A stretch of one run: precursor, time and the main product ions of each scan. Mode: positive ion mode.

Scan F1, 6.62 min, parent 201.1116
183.1010  100 / 169.0169  5 / 147.0685  7 / 129.1024  96 / 111.0983  27

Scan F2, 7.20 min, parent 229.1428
211.1477  100 / 193.1482  12 / 147.0598  47 / 141.1629  4 / 129.1023  40 / 111.0919  7

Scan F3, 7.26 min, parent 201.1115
183.0869  100 / 147.0385  7 / 129.0367  92 / 111.0968  29

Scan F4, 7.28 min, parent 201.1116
183.1066  100 / 147.0835  7 / 129.0722  98 / 111.1008  28 / 101.1190  4

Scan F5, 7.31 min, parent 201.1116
183.1056  100 / 147.0846  7 / 129.0687  97 / 111.0801  28

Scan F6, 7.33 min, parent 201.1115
183.1127  100 / 147.0532  6 / 129.0836  98 / 111.0843  29 / 101.1000  4

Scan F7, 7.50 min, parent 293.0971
249.0870  8 / 247.1130  59 / 132.1188  100

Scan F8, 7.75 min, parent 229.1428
211.1257  100 / 193.1073  11 / 147.0749  49 / 129.1034  42 / 111.0951  8

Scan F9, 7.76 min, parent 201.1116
183.0801  100 / 169.0250  5 / 155.0201  6 / 147.0631  6 / 129.0403  93 / 111.0646  29

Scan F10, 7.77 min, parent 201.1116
183.1011  100 / 169.0655  4 / 155.0642  6 / 147.0820  7 / 129.0971  94 / 111.0824  28

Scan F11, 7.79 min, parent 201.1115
183.0552  100 / 169.0031  5 / 155.0322  7 / 147.0727  6 / 129.0656  100 / 111.0551  29

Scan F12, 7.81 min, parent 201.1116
183.0674  100 / 169.0074  5 / 165.1592  4 / 155.1011  6 / 147.0812  7 / 129.0456  100 / 111.0889  29

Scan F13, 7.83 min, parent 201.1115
183.0558  100 / 168.9827  6 / 155.0300  6 / 147.0295  7 / 129.0496  99 / 111.0708  29 / 101.0661  4

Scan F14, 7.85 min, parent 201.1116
183.1098  100 / 169.0315  5 / 155.1100  5 / 147.0579  7 / 129.0600  95 / 111.0932  28 / 101.1180  4

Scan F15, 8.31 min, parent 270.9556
224.9315  5 / 208.9562  89 / 207.9554  100 / 207.0364  5 / 190.9484  10 / 174.9879  15 / 168.9906  6 / 161.9624  97 / 147.9983  10 / 146.9713  13 / 129.0124  29 / 116.0294  14 / 102.0087  5

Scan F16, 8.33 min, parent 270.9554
225.0089  4 / 208.9533  89 / 207.9650  100 / 207.1029  4 / 190.9779  12 / 175.0068  18 / 169.1039  5 / 162.0088  99 / 147.9891  11 / 147.0108  12 / 129.0384  31 / 116.0245  14 / 102.1060  4

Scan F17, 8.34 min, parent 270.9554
225.0860  5 / 208.9925  89 / 208.0007  100 / 190.9782  10 / 175.0039  15 / 169.0228  5 / 162.0089  95 / 147.9733  11 / 146.9831  12 / 129.0294  29 / 116.0283  13

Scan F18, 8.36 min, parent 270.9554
225.0019  5 / 208.9705  91 / 207.9601  100 / 190.9548  9 / 175.0029  17 / 168.9654  6 / 161.9926  97 / 147.9698  11 / 146.9743  14 / 129.0497  29 / 116.0285  13 / 102.0165  5

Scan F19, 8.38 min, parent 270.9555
253.1913  4 / 225.0315  5 / 209.0115  94 / 208.0011  100 / 190.9414  10 / 175.0307  16 / 169.0210  6 / 162.0159  100 / 148.0190  9 / 147.0444  14 / 129.0416  28 / 116.0900  12

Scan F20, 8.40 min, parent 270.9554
253.1405  5 / 224.9924  5 / 208.9446  89 / 207.9704  100 / 207.1121  4 / 190.9519  10 / 174.9716  17 / 169.0494  6 / 161.9906  95 / 147.9704  10 / 146.9381  13 / 128.9990  31 / 116.0182  14 / 102.0002  4

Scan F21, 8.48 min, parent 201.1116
183.1244  100 / 171.0143  8 / 169.0533  7 / 155.0608  21 / 147.1603  7 / 129.1024  93 / 111.1102  29

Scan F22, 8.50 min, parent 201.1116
183.0886  100 / 170.9810  9 / 168.9937  6 / 154.9872  21 / 147.0430  7 / 129.0569  98 / 111.0612  29 / 101.1028  4

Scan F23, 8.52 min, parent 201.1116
183.1351  100 / 171.0175  7 / 169.0255  6 / 155.0425  24 / 147.0776  6 / 129.1149  92 / 111.1135  30

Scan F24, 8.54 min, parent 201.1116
183.1114  100 / 171.0125  9 / 169.0412  6 / 155.0406  25 / 147.0172  7 / 129.0697  91 / 111.1357  29

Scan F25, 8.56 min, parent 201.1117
183.1156  100 / 171.0824  8 / 169.0643  6 / 155.0916  20 / 147.1201  7 / 129.0885  92 / 111.1174  29

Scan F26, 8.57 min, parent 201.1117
183.1082  100 / 173.1537  4 / 170.9857  10 / 169.0033  7 / 157.1525  4 / 155.0654  26 / 147.0562  7 / 129.0706  92 / 111.0755  27

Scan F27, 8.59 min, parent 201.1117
183.0711  100 / 170.9975  8 / 169.0112  6 / 155.0141  25 / 147.0672  6 / 129.0481  95 / 111.0734  24

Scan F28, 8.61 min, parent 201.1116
183.0798  100 / 170.9610  7 / 169.0346  6 / 155.0781  23 / 147.0570  7 / 129.0710  91 / 111.1026  28

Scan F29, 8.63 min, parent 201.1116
183.1212  100 / 171.0382  9 / 169.0773  6 / 155.0689  22 / 147.0938  6 / 129.0867  92 / 111.0832  25

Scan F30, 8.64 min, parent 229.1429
211.1545  100 / 199.0434  9 / 197.0230  5 / 193.1255  11 / 185.0856  7 / 147.0869  43 / 145.0623  5 / 141.1397  4 / 129.1032  38 / 111.0738  9

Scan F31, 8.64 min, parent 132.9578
115.0816  7 / 105.0657  17 / 101.0293  65 / 90.0688  6 / 88.9882  100 / 88.0728  8 / 87.0994  31

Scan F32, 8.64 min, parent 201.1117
183.0984  100 / 170.9993  7 / 169.0463  6 / 155.0316  19 / 147.1515  7 / 129.0726  88 / 111.0989  25 / 101.0839  4

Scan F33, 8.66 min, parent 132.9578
115.0881  7 / 105.0526  18 / 100.9898  52 / 88.9785  100 / 88.0359  10 / 87.0900  29 / 86.1199  26

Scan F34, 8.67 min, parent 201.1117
183.0996  100 / 171.0112  6 / 169.1091  7 / 155.0522  20 / 147.0652  6 / 129.0990  86 / 111.1045  26

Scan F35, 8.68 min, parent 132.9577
115.1161  8 / 105.0874  18 / 101.0419  70 / 91.1061  6 / 90.0736  6 / 88.9972  100 / 88.0385  10 / 87.0964  32

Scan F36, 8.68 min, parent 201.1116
183.0833  100 / 171.0052  6 / 169.0621  8 / 155.0459  18 / 147.0956  8 / 129.0891  94 / 111.0942  29 / 101.0846  5

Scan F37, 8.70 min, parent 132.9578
115.1402  9 / 105.1195  16 / 101.0041  65 / 90.0333  5 / 88.9740  100 / 88.0383  11 / 87.1145  25

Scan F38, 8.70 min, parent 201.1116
183.0836  100 / 171.0257  5 / 169.0214  8 / 155.0624  17 / 147.1163  7 / 129.0732  86 / 111.0878  28

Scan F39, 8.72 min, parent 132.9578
115.0387  9 / 105.0710  18 / 100.9934  59 / 90.0571  6 / 88.9512  100 / 88.0316  9 / 87.0885  26 / 86.1067  28

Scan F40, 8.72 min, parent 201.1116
183.0974  100 / 171.0976  6 / 169.0170  6 / 155.0318  15 / 147.0727  6 / 129.0478  87 / 111.0782  29

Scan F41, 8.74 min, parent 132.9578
115.0145  8 / 105.1063  17 / 101.0209  67 / 91.0444  5 / 90.0267  7 / 89.0019  100 / 88.1073  8 / 87.0763  28 / 86.1006  30

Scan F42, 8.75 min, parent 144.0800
128.0479  5 / 127.0406  63 / 126.0505  50 / 115.0801  12 / 112.0741  100 / 111.0803  16 / 102.1327  14 / 100.9743  19 / 100.0760  7 / 98.1260  73

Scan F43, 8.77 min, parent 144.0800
127.0812  87 / 126.0977  48 / 117.0393  59 / 116.0899  21 / 112.1192  100 / 102.0098  5 / 101.0598  20 / 99.0355  37 / 98.1130  65 / 85.0247  6

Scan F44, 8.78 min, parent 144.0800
128.1439  4 / 127.0815  100 / 126.1640  30 / 117.0732  65 / 116.1312  44 / 115.1458  10 / 111.1270  8 / 101.0007  10 / 100.0329  6

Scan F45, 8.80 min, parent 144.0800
127.1711  100 / 117.1553  35 / 116.0853  12 / 114.9996  4 / 111.1119  8 / 101.1050  12 / 88.1237  8 / 84.1127  27

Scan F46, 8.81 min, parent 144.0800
127.1085  100 / 126.1409  17 / 117.1419  32 / 116.1429  13 / 113.9772  5 / 112.0003  34 / 99.1378  23 / 98.1195  21 / 88.0553  5

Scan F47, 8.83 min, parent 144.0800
127.1073  100 / 126.1037  16 / 117.1084  36 / 116.1534  12 / 115.1174  5 / 112.1198  35 / 98.1197  40 / 84.1186  16 / 82.1115  9

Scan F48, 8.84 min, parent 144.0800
127.0351  100 / 117.1334  33 / 116.1330  14 / 112.1274  31

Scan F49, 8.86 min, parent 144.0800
127.9797  5 / 127.0604  100 / 126.1146  7 / 117.1082  14 / 116.0708  12 / 112.0983  18 / 101.0468  7 / 99.1170  26 / 85.0928  6

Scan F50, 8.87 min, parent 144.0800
127.1353  100 / 118.1407  5 / 115.1032  4 / 112.1146  54 / 111.1201  8 / 99.1263  23 / 88.0606  11

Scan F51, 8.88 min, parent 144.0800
127.0566  100 / 126.1012  5 / 117.1198  9 / 101.1023  9 / 99.1298  29 / 88.0541  4 / 85.0267  5

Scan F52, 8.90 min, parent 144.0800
127.0856  100 / 117.0869  20 / 116.1183  4 / 112.1461  26 / 101.1245  4 / 99.0318  25 / 98.1169  17 / 84.1148  16

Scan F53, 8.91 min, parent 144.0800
127.9719  4 / 127.0300  100 / 117.0914  18 / 116.1354  8 / 113.0671  9 / 112.0940  22 / 111.1313  5 / 102.1395  6 / 99.1182  33 / 98.1114  15

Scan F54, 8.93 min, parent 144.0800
127.0461  100 / 112.0186  27 / 101.0329  4 / 99.0354  36 / 98.1325  20 / 85.0843  5

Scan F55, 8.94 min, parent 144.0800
127.0432  100 / 126.1546  15 / 117.1577  14 / 112.1206  38 / 101.0139  12 / 99.1100  38 / 98.1354  11

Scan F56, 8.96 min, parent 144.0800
127.0350  100 / 126.1585  5 / 117.1512  13 / 116.1258  5 / 112.0919  38 / 109.0630  4 / 101.0635  7 / 99.1283  20 / 88.0628  7

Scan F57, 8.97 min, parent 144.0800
127.0708  100 / 117.1183  14 / 112.0807  44 / 100.9623  7

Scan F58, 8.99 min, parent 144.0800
127.0414  100 / 117.0981  10 / 116.1164  10 / 112.0352  33 / 101.9670  6 / 100.9134  5 / 99.0386  42 / 84.0887  16

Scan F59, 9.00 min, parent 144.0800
127.0428  100 / 117.1432  6 / 112.0605  34 / 102.0697  5 / 100.9632  4 / 85.0915  4

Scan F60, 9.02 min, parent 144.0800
127.0339  100 / 126.0347  9 / 117.1377  5 / 112.0465  32 / 100.9733  7 / 99.0410  41 / 98.1129  18 / 84.0891  9

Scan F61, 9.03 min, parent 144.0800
127.0486  100 / 126.1558  11 / 116.1544  8 / 112.0896  20 / 101.0546  4 / 99.0954  41 / 98.0904  16 / 84.0795  9

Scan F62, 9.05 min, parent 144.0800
127.0274  100 / 112.0365  29 / 99.0651  30 / 98.1090  14 / 84.0984  10

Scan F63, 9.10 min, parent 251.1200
237.0069  4 / 233.1782  11 / 222.9837  100 / 218.9715  20 / 207.0413  5 / 204.9651  10 / 191.0112  5

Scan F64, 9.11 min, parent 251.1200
233.0909  11 / 222.9726  100 / 219.0544  20 / 207.0094  5 / 204.9705  6 / 190.9660  5

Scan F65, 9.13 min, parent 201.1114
183.0881  100 / 173.0381  6 / 171.1154  4 / 169.0290  8 / 155.0806  7 / 147.0385  7 / 129.0796  95 / 111.0728  29 / 101.1147  4

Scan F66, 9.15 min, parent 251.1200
233.1054  11 / 223.0269  100 / 219.0397  17 / 208.8154  4 / 204.9731  7 / 191.0663  5

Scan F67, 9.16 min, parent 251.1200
233.0867  12 / 223.0176  100 / 218.9943  22 / 209.0537  5 / 207.0159  6 / 204.9249  10 / 190.9651  5

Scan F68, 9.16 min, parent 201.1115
183.0750  100 / 170.9857  4 / 168.9785  9 / 155.0575  7 / 147.0525  7 / 145.1625  5 / 129.0708  85 / 111.0540  23

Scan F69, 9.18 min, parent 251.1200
233.1500  12 / 222.9698  100 / 218.9787  20 / 209.0489  5 / 207.0497  5 / 204.9719  8 / 191.0142  5

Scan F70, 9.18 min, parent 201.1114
183.0958  100 / 173.1315  4 / 171.0161  5 / 169.0401  8 / 155.0314  7 / 147.0132  6 / 145.1510  7 / 129.0789  89 / 111.0726  25 / 101.0576  5

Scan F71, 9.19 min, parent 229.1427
211.1238  100 / 197.0096  15 / 193.1211  11 / 147.0854  43 / 129.1027  42 / 111.0923  6 / 83.0788  5

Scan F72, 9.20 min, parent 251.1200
233.1156  12 / 223.0107  100 / 218.9648  21 / 209.0969  5 / 205.0501  9

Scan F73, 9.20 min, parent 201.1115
183.0662  100 / 173.1261  5 / 170.9331  5 / 168.9797  9 / 155.0748  6 / 147.0750  6 / 145.1045  6 / 129.0646  85 / 128.1495  5 / 111.0831  21 / 101.1304  5

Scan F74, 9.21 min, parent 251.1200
233.0666  13 / 223.0065  100 / 218.9928  21 / 209.0096  5 / 207.0766  5 / 204.9701  8

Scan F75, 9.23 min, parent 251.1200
233.1250  11 / 223.0334  100 / 218.9865  18 / 207.0175  6 / 205.0662  7 / 191.0134  5

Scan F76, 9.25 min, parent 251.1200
233.1176  13 / 223.0334  100 / 219.0076  22 / 207.0531  5 / 204.9560  11

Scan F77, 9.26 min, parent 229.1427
211.1602  100 / 200.9781  8 / 197.0292  15 / 193.1288  11 / 147.0798  43 / 141.1091  5 / 129.1006  37

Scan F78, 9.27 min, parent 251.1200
233.0877  12 / 223.0212  100 / 218.9992  16 / 208.9989  4 / 207.0092  6 / 204.9472  15 / 191.0053  4

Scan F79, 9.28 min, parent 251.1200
233.1194  15 / 223.0317  100 / 219.0272  21 / 207.0380  5 / 205.0262  14 / 191.0853  5

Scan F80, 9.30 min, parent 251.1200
233.1082  12 / 223.0410  100 / 219.0093  20 / 204.9960  16

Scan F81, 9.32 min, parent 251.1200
233.1100  11 / 223.0280  100 / 218.9794  17 / 207.1263  4 / 205.0036  14 / 191.0524  4

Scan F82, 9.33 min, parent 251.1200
233.1042  10 / 223.0064  100 / 218.9923  16 / 207.0764  4 / 205.0060  11 / 190.9442  6

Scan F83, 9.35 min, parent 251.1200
233.0683  8 / 222.9835  100 / 218.9751  18 / 207.0074  5 / 205.0606  13 / 190.9841  5

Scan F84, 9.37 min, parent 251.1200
233.0552  9 / 223.0119  100 / 218.9646  20 / 206.9698  7 / 204.9874  12 / 190.9919  5

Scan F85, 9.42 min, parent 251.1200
233.1670  8 / 223.0331  100 / 219.0167  16 / 207.0569  6 / 205.0136  10

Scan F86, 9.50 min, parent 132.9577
115.1248  4 / 105.0334  19 / 100.9872  61 / 90.0567  5 / 88.9844  100 / 88.0380  6 / 86.1177  8

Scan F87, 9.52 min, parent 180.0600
162.0624  29 / 152.0838  10 / 134.0459  5 / 105.0567  100

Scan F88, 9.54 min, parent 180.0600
162.1016  32 / 152.0831  10 / 134.1083  5 / 105.0748  100

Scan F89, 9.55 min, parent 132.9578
105.0782  19 / 100.9846  56 / 90.0116  6 / 88.9517  92 / 88.0281  100 / 87.0271  13

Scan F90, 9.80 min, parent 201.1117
183.0690  100 / 173.0287  6 / 170.9153  6 / 169.0679  12 / 155.1744  6 / 147.0735  6 / 129.0690  88 / 111.0824  29 / 101.1060  4

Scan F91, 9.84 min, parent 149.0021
131.0271  4 / 120.9950  100 / 116.9601  28 / 107.0329  11

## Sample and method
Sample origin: Homo sapiens
MS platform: LTQ Orbitrap Velos (Thermo Scientific)
Study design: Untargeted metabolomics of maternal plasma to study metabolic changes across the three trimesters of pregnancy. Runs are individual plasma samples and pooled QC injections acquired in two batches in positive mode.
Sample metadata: material: maternal plasma
Title: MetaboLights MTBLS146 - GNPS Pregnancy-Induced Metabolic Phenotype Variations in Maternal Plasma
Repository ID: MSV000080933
